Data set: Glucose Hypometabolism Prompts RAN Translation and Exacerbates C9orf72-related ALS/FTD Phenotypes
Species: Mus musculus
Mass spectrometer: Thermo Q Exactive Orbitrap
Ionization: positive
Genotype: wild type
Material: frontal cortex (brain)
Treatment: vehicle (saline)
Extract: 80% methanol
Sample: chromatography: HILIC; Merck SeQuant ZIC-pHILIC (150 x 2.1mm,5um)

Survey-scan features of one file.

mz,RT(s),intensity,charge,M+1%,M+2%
184.056,385,5.5e4,-,-,-
219.039,385,5.1e4,-,-,-
225.082,385,4.4e4,-,-,-
137.107,385,4.0e4,-,-,-
164.081,385,3.0e4,-,-,-
244.088,385,2.9e4,-,-,-
224.000,385,2.5e4,-,-,-
200.033,387,1.9e5,-,-,-
185.107,387,1.0e5,-,-,-
203.062,387,6.0e4,-,-,-
260.066,387,4.1e4,-,-,-
189.101,387,2.8e4,-,-,-
244.110,391,4.3e4,-,-,-
83.063,391,2.5e4,-,-,-
149.107,392,1.3e5,-,-,-
140.070,392,7.0e4,-,-,-
189.122,392,6.4e4,-,-,-
297.143,392,4.3e4,-,-,-
243.169,393,2.7e5,1,11,-
139.097,393,1.9e5,-,-,-
118.065,393,1.4e5,-,-,-
232.150,393,6.9e4,-,-,-
332.117,393,3.9e4,-,-,-
120.101,394,3.0e5,-,-,-
401.249,394,7.6e4,-,-,-
131.049,394,6.2e4,-,-,-
166.076,394,5.6e4,-,-,-
270.147,394,5.4e4,-,-,-
303.246,394,4.1e4,-,-,-
127.061,394,3.7e4,-,-,-
161.107,394,2.9e4,-,-,-
158.081,394,2.7e4,-,-,-
171.091,394,2.5e4,-,-,-
212.053,396,1.7e5,-,-,-
186.098,396,1.6e5,-,-,-
167.083,396,6.3e4,-,-,-
139.086,396,6.2e4,-,-,-
226.023,396,4.9e4,-,-,-
397.109,396,4.4e4,-,-,-
197.077,396,3.7e4,-,-,-
237.106,396,3.4e4,-,-,-
107.049,396,3.1e4,-,-,-
212.074,396,2.7e4,-,-,-
197.129,396,2.5e4,-,-,-
207.112,397,5.0e5,1,13,-
174.098,397,3.1e5,-,-,-
302.123,397,1.5e5,1,16,-
190.085,397,9.7e4,-,-,-
103.054,397,7.6e4,-,-,-
149.059,397,6.9e4,-,-,-
141.102,397,5.9e4,-,-,-
245.149,397,5.1e4,-,-,-
109.076,397,3.1e4,-,-,-
232.090,397,3.1e4,-,-,-
177.110,397,3.1e4,-,-,-
393.295,397,2.8e4,-,-,-
79.989,397,2.7e4,-,-,-
156.080,397,2.5e4,-,-,-
144.080,398,1.6e5,-,-,-
129.065,398,1.0e5,-,-,-
363.704,398,7.9e4,-,-,-
222.128,398,6.0e4,-,-,-
292.052,398,5.4e4,-,-,-
124.039,398,4.8e4,-,-,-
240.158,398,3.7e4,-,-,-
142.097,398,3.6e4,-,-,-
193.142,398,2.8e4,-,-,-
279.132,398,2.5e4,-,-,-
210.049,400,3.1e5,1,11,-
302.242,400,1.9e5,-,-,-
85.028,400,1.3e5,-,-,-
212.101,400,1.1e5,-,-,-
251.075,400,4.4e4,-,-,-
156.101,400,4.1e4,-,-,-
185.064,401,4.5e5,-,-,-
128.953,401,1.7e5,-,-,-
102.091,401,1.5e5,-,-,-
100.111,401,8.5e4,-,-,-
169.060,401,7.5e4,-,-,-
322.908,401,7.5e4,-,-,-
206.991,401,5.9e4,-,-,-
164.070,401,4.6e4,-,-,-
152.081,401,4.4e4,-,-,-
94.065,401,3.9e4,-,-,-
312.992,401,3.5e4,-,-,-
135.080,401,3.0e4,-,-,-
151.143,402,1.8e5,-,-,-
230.093,402,8.4e4,-,-,-
117.102,402,7.0e4,-,-,-
89.059,402,6.4e4,-,-,-
162.129,402,4.7e4,-,-,-
176.106,403,4.0e5,-,-,-
222.004,403,8.3e4,-,-,-
85.028,405,3.1e5,-,-,-
204.104,405,2.4e5,-,-,-
132.095,405,1.4e5,-,-,-
145.071,405,7.4e4,-,-,-
228.231,405,5.8e4,-,-,-
226.104,406,4.0e5,-,-,-
198.139,406,5.1e4,-,-,-
202.085,406,4.7e4,-,-,-
127.061,406,3.2e4,-,-,-
145.049,407,3.6e5,-,-,-
119.125,407,3.2e5,-,-,-
407.236,407,1.3e5,-,-,-
212.142,407,5.3e4,-,-,-
176.065,408,1.9e5,-,-,-
174.148,408,1.0e5,-,-,-
80.049,408,9.8e4,-,-,-
131.117,408,2.9e4,-,-,-
228.082,410,2.2e5,-,-,-
106.086,410,1.5e5,-,-,-
133.098,410,1.2e5,-,-,-
268.138,410,5.8e4,-,-,-
119.089,411,5.1e5,-,-,-
102.091,411,2.9e5,-,-,-
160.096,411,1.8e5,-,-,-
204.161,411,8.1e4,-,-,-
204.078,411,7.1e4,-,-,-
154.085,412,1.3e5,-,-,-
132.097,412,1.3e5,-,-,-
112.075,412,8.6e4,-,-,-
222.004,412,7.7e4,-,-,-
144.927,412,4.7e4,-,-,-
127.072,413,2.2e5,-,-,-
257.095,413,6.2e4,-,-,-
140.070,413,4.6e4,-,-,-
133.107,413,3.8e4,-,-,-
177.110,413,3.7e4,-,-,-
180.101,415,1.2e5,-,-,-
186.112,415,1.0e5,-,-,-
134.080,415,6.9e4,-,-,-
108.068,415,5.5e4,-,-,-
239.099,415,5.5e4,-,-,-
138.127,415,5.3e4,-,-,-
139.122,415,4.8e4,-,-,-
136.021,415,4.1e4,-,-,-
300.119,415,3.9e4,-,-,-
321.200,416,1.5e5,-,-,-
495.164,416,1.4e5,-,-,-
217.117,416,1.0e5,-,-,-
97.076,416,4.8e4,-,-,-
230.139,416,4.7e4,-,-,-
275.170,416,4.5e4,-,-,-
162.112,416,4.0e4,-,-,-
146.117,416,3.5e4,-,-,-
191.048,417,4.3e5,1,4,-
133.071,417,3.9e5,-,-,-
313.050,417,2.6e5,1,18,-
208.153,417,9.9e4,-,-,-
224.127,417,8.8e4,-,-,-
354.077,417,8.1e4,-,-,-
193.154,417,7.7e4,-,-,-
152.056,417,7.4e4,-,-,-
255.144,417,7.1e4,-,-,-
228.231,417,4.8e4,-,-,-
185.091,417,4.1e4,-,-,-
156.041,417,3.9e4,-,-,-
165.136,417,3.3e4,-,-,-
264.080,417,3.3e4,-,-,-
88.112,418,1.2e5,-,-,-
370.170,418,1.1e5,-,-,-
581.130,418,1.1e5,-,-,-
292.065,418,9.1e4,-,-,-
502.155,418,8.8e4,-,-,-
124.075,418,8.5e4,-,-,-
382.145,418,8.3e4,-,-,-
400.180,418,7.8e4,-,-,-
408.080,418,4.9e4,-,-,-
105.074,418,4.2e4,-,-,-
185.114,418,3.7e4,-,-,-
235.164,420,3.9e5,-,-,-
119.083,420,3.6e5,-,-,-
575.122,420,2.2e5,1,28,-
140.067,420,2.2e5,-,-,-
218.138,420,1.8e5,-,-,-
137.051,420,1.7e5,-,-,-
137.049,420,1.4e5,-,-,-
372.149,420,1.1e5,-,-,-
373.060,420,7.9e4,-,-,-
510.178,420,7.8e4,-,-,-
134.026,420,7.2e4,-,-,-
136.096,420,7.1e4,-,-,-
182.047,420,6.3e4,-,-,-
480.173,420,5.7e4,-,-,-
258.073,420,5.1e4,-,-,-
250.050,420,4.6e4,-,-,-
395.042,420,4.2e4,-,-,-
329.024,420,4.1e4,-,-,-
395.151,420,4.0e4,-,-,-
603.111,420,3.9e4,-,-,-
491.029,420,3.8e4,-,-,-
849.208,420,3.7e4,-,-,-
157.133,420,3.7e4,-,-,-
270.084,421,1.9e5,-,-,-
288.190,421,9.3e4,-,-,-
177.136,421,8.9e4,-,-,-
196.096,421,8.2e4,-,-,-
663.121,421,6.4e4,-,-,-
133.133,421,6.2e4,-,-,-
